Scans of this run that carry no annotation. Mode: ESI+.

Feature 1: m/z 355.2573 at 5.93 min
127.0887 6
157.1361 6
171.1512 6
185.1672 5
213.1998 5
217.1950 5
241.2319 8
309.2959 7
311.3118 100
312.3143 27
329.3230 94
330.3255 26
352.3388 46
353.3419 12

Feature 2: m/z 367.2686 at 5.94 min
176.1390 77
177.1440 8
190.0824 19
194.1112 47
195.1147 10
208.8976 8
222.1436 8
229.1302 9
237.9078 8
244.1544 100
244.8732 8
245.1577 19
261.0248 10
279.0372 8

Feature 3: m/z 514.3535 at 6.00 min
154.1177 24
157.1282 35
171.1445 100
172.1281 26
194.1113 22
222.1427 43
234.1443 21
277.0674 29
291.2043 22
292.1892 18
309.2168 46
323.2309 28
327.2266 29
341.2448 16

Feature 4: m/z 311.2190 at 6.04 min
172.1289 49
256.2635 51
262.0766 76
264.0747 43
266.0734 49
270.0217 91
272.0185 74
272.9415 44
273.1823 88
275.1981 66
277.2137 63
291.1923 100
309.1275 62
311.2216 49

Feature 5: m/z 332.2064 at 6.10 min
152.1017 24
159.1135 25
166.8963 44
167.0654 22
173.1261 21
184.9066 34
194.1124 24
200.1033 100
226.1217 39
238.1094 24
260.0512 23
271.1410 21
316.1920 25
329.1920 29

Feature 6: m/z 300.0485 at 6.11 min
194.1099 43
194.9388 50
204.9329 63
205.1910 36
217.9527 61
233.1877 60
251.1970 100
257.2446 79
262.0279 45
268.2271 45
279.2305 50
282.2776 73
283.2802 35
298.0537 38

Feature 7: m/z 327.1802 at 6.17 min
172.1286 100
212.1614 57
272.8752 44
277.2141 84
279.0924 99
285.2763 85
289.1767 53
291.1541 46
291.1945 55
293.2089 73
294.2419 78
324.2128 61
325.2896 99
327.1797 60

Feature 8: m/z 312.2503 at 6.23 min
131.0783 33
139.9177 33
141.9539 32
142.1535 33
147.1106 34
149.0913 64
149.1288 59
155.1015 100
163.1059 39
188.0147 32
200.1602 35
226.0487 38
256.2622 47
310.3085 34

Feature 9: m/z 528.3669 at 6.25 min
154.1177 53
170.1151 7
171.1445 100
172.1299 8
172.1476 8
194.1108 15
222.1431 14
225.0403 8
234.1447 9
305.2215 22
323.2315 47
324.2319 12
341.2430 29
342.2478 8

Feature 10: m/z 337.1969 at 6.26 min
133.0598 6
149.0909 4
149.9502 4
154.1179 18
170.1134 4
171.1452 6
172.1471 4
178.1183 67
205.0465 8
210.8642 5
249.1419 4
250.1108 6
293.1703 17
337.1980 100

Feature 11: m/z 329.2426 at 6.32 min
148.9272 35
170.1133 57
172.1284 90
227.1966 34
275.1996 34
277.2145 59
285.2767 58
290.0608 42
291.1914 36
292.1980 29
293.2076 38
294.2413 84
309.2224 39
327.1782 100

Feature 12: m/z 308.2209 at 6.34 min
133.0959 65
135.1111 68
136.1060 66
166.8958 89
171.1130 100
175.1437 62
182.0399 58
191.1414 70
193.0231 75
196.8601 86
206.9289 96
219.1692 85
237.8764 65
306.1673 59

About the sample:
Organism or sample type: Aspergillus oryzae
Instrument: impact II
Sample: strain: RIB40; medium: AF6
Study: Aspergillus oryzae RIB40 in different media
Accession: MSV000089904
